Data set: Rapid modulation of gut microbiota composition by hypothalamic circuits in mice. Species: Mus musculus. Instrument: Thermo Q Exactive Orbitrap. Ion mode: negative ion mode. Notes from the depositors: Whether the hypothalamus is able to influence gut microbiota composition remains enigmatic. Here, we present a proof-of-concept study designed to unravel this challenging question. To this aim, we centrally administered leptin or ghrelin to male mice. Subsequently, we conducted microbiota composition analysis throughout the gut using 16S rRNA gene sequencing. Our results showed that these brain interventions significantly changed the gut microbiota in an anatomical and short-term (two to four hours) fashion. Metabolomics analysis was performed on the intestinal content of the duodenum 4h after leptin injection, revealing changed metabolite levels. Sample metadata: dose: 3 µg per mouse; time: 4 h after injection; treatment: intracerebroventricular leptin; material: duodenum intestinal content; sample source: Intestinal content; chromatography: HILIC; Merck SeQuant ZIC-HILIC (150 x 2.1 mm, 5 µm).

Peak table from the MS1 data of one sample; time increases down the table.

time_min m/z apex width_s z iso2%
16.01 295.2277 3.0e4 19 - -
16.01 182.9233 2.8e4 19 - -
16.06 68.9958 4.3e5 42 - -
16.06 90.9812 3.8e5 42 - -
16.06 257.0714 3.8e5 13 - -
16.06 114.0209 4.1e4 45 - -
16.12 453.2861 7.9e4 58 - -
16.12 82.9466 5.2e4 129 - -
16.12 143.0724 4.1e4 231 - -
16.12 134.0009 3.7e4 100 - -
16.17 226.0696 6.9e5 16 - -
16.17 309.1316 6.1e5 13 - -
16.17 222.0500 4.2e5 19 - -
16.17 318.1430 3.9e5 13 - -
16.17 91.0276 3.7e5 45 - -
16.17 331.1136 2.6e5 10 - -
16.17 162.0711 1.8e5 16 - -
16.17 190.0397 1.7e5 16 - -
16.17 155.0604 1.5e5 13 - -
16.17 212.0215 1.1e5 22 - -
16.17 253.9869 9.5e4 16 - -
16.17 137.0368 9.2e4 16 - -
16.17 199.0509 7.3e4 13 - -
16.17 162.0777 6.7e4 13 - -
16.17 252.0391 5.3e4 13 - -
16.17 115.0161 4.3e4 83 - -
16.22 239.0401 3.6e5 19 - -
16.22 90.9804 2.6e5 10 - -
16.22 231.0610 1.6e5 19 - -
16.22 248.0510 1.3e5 19 - -
16.22 290.0370 9.3e4 19 - -
16.22 282.0051 6.8e4 13 - -
16.22 139.0049 4.6e4 177 - -
16.22 294.9903 4.5e4 19 - -
16.22 118.9053 4.5e4 16 - -
16.22 274.0213 4.2e4 22 - -
16.22 299.0487 3.8e4 19 - -
16.22 181.0377 3.5e4 64 - -
16.22 307.0274 3.2e4 13 - -
16.22 247.9886 2.3e4 26 - -
16.28 98.0256 4.9e4 125 - -
16.33 91.0266 2.8e5 29 - -
16.33 452.3017 1.0e5 299 - -
16.33 129.0318 3.7e4 32 - -
16.33 401.2911 2.4e4 39 - -
16.33 73.9707 1.9e4 39 - -
16.38 90.9828 1.6e5 26 - -
16.38 251.1151 5.2e4 13 - -
16.38 153.0317 3.6e4 48 - -
16.38 226.9968 2.7e4 58 - -
16.44 229.0060 7.2e4 26 - -
16.44 183.0048 4.4e4 100 - -
16.44 129.9376 3.0e4 87 - -
16.49 219.1102 3.7e5 16 - -
16.49 183.1134 3.4e5 13 - -
16.49 131.0838 2.8e5 16 - -
16.49 127.0162 1.7e5 361 - -
16.49 258.0817 1.2e5 16 - -
16.49 345.2142 1.1e5 13 - -
16.49 209.0816 1.0e5 13 - -
16.49 397.1842 6.7e4 13 - -
16.49 319.0346 5.2e4 16 - -
16.49 127.0414 3.4e4 29 - -
16.49 283.2642 2.7e4 19 - -
16.54 241.0920 4.0e5 16 - -
16.54 236.1004 2.3e5 13 - -
16.54 533.1046 2.1e5 19 - -
16.54 185.0131 7.4e4 19 - -
16.54 309.0791 6.7e4 16 - -
16.54 183.0556 3.2e4 125 - -
16.60 75.0090 3.8e5 13 - -
16.60 112.0417 3.3e4 19 - -
16.65 182.9978 1.2e5 42 - -
16.65 168.0789 6.8e4 16 - -
16.65 135.9722 6.1e4 180 - -
16.65 236.0052 4.0e4 106 - -
16.70 68.9958 4.0e5 26 - -
16.70 255.1099 4.0e5 13 - -
16.70 248.9220 1.4e5 165 - -
16.70 573.2100 6.5e4 13 - -
16.70 94.0121 5.9e4 425 - -
16.70 403.3066 4.6e4 222 - -
16.70 147.0309 4.2e4 16 - -
16.70 172.0989 3.2e4 36 - -
16.70 243.0097 3.1e4 32 - -
16.76 187.8618 7.0e5 16 - -
16.76 160.8430 4.9e5 20 - -
16.76 162.8402 4.9e5 16 - -
16.76 189.8588 4.6e5 20 - -
16.76 214.8805 2.4e5 13 - -
16.76 159.8797 8.8e4 13 - -
16.76 216.8774 7.3e4 16 - -
16.76 125.0368 4.6e4 277 - -
16.76 187.1096 3.5e4 20 - -
16.76 169.0880 2.5e4 36 - -
16.81 225.0999 2.1e5 16 - -
16.81 164.8371 1.6e5 16 - -
16.81 288.0947 9.8e4 13 - -
16.81 345.2145 8.0e4 19 - -
16.87 182.9971 1.3e5 94 - -
16.87 568.3109 6.3e4 16 - -
16.87 90.9913 5.9e4 26 - -
16.87 154.9199 4.3e4 68 - -
16.87 108.0135 3.9e4 20 - -
16.87 208.9741 3.8e4 94 - -
16.87 73.0296 3.5e4 16 - -
16.92 235.9538 7.2e5 78 - -
16.92 90.9813 3.4e5 36 - -
16.92 145.0995 1.1e5 13 - -
16.92 123.0628 8.6e4 87 - -
16.92 291.0284 8.3e4 13 - -
16.92 96.0099 7.6e4 258 - -
16.92 262.9895 7.5e4 16 - -
16.92 217.9922 7.2e4 52 - -
16.92 142.9829 6.2e4 65 - -
16.92 127.9405 3.0e4 39 - -
16.92 232.9252 2.7e4 36 - -
16.92 182.9227 2.5e4 39 - -
16.98 182.9828 1.5e5 77 - -
16.98 172.9587 1.2e5 26 - -
16.98 313.9306 7.6e4 16 - -
16.98 237.9504 6.4e4 107 - -
16.98 274.1770 5.0e4 13 - -
16.98 300.9012 4.2e4 23 - -
16.98 192.0345 4.2e4 129 - -
16.98 171.9874 3.4e4 23 - -
16.98 197.0674 3.2e4 32 - -
17.03 91.0282 3.2e5 13 - -
17.03 181.9386 8.8e4 194 - -
17.03 236.9536 6.1e4 155 - -
17.03 185.0938 3.2e4 39 - -
17.03 244.9855 2.9e4 29 - -
17.08 244.1666 1.0e5 13 - -
17.08 210.9321 6.2e4 116 - -
17.08 82.9465 5.9e4 48 - -
17.08 182.9777 4.8e4 22 - -
17.08 84.9436 4.3e4 36 - -
17.08 191.0204 2.4e4 19 - -
17.14 225.0998 2.8e5 13 - -
17.14 232.9445 2.8e4 29 - -
17.14 196.9477 2.7e4 19 - -
17.19 91.0275 3.6e5 16 - -
17.19 144.9245 4.5e4 174 - -
17.19 239.1151 4.2e4 16 - -
17.24 255.1099 2.9e5 13 - -
17.24 172.9423 3.3e4 45 - -
17.24 194.9893 3.1e4 26 - -
17.24 171.0073 3.1e4 32 - -
17.30 68.9958 4.7e5 39 - -
17.30 286.9506 4.5e4 100 - -
17.30 74.0249 4.3e4 81 - -
17.30 201.1251 3.6e4 81 - -
17.30 118.0241 3.4e4 167 - -
17.30 289.0677 3.1e4 148 - -
17.30 126.8821 2.8e4 19 - -
17.30 181.0376 2.8e4 29 - -
17.30 316.9482 2.6e4 42 - -
17.35 63.9926 7.2e4 187 - -
17.35 144.0466 3.4e4 61 - -
17.35 84.0097 3.3e4 36 - -
17.35 147.0310 3.2e4 48 - -
17.35 127.9406 3.1e4 23 - -
17.35 157.9718 2.6e4 29 - -
17.40 191.9472 3.2e4 19 - -
17.40 88.9886 3.2e4 29 - -
17.40 204.9248 2.8e4 29 - -
17.46 182.9979 1.2e5 129 - -
17.46 194.1042 4.6e4 177 - -
17.46 238.9320 3.9e4 90 - -
17.46 264.9341 3.7e4 23 - -
17.46 182.8977 3.4e4 26 - -
17.46 121.0056 3.1e4 19 - -
17.46 260.9164 2.7e4 39 - -
17.51 159.9730 1.0e5 219 - -
17.51 248.8872 3.1e4 48 - -
17.51 182.9232 2.4e4 23 - -
17.56 90.9935 1.2e5 19 - -
17.56 304.2360 2.8e4 26 - -
17.62 282.1206 1.4e5 13 - -
17.62 467.3013 5.6e4 223 - -
17.62 224.0415 3.1e4 16 - -
17.67 268.1049 1.8e5 19 - -
17.67 90.9861 8.0e4 26 - -
17.67 91.0295 6.2e4 29 - -
17.67 170.9453 3.2e4 61 - -
17.67 124.0415 2.7e4 26 - -
17.73 241.0945 1.5e5 23 - -
17.73 211.0843 1.3e5 23 - -
17.78 146.9731 5.8e4 74 - -
17.78 176.9178 5.2e4 26 - -
17.78 180.0676 3.8e4 42 - -
17.78 201.1252 3.7e4 29 - -
17.78 125.0258 2.7e4 19 - -
17.78 666.1622 2.6e4 19 - -
17.78 160.9772 2.4e4 23 - -
17.84 68.9958 4.2e5 49 - -
17.84 236.0053 3.8e4 45 - -
17.84 187.1094 3.6e4 48 - -
17.84 136.0357 3.4e4 58 - -
17.84 306.0768 3.1e4 26 - -
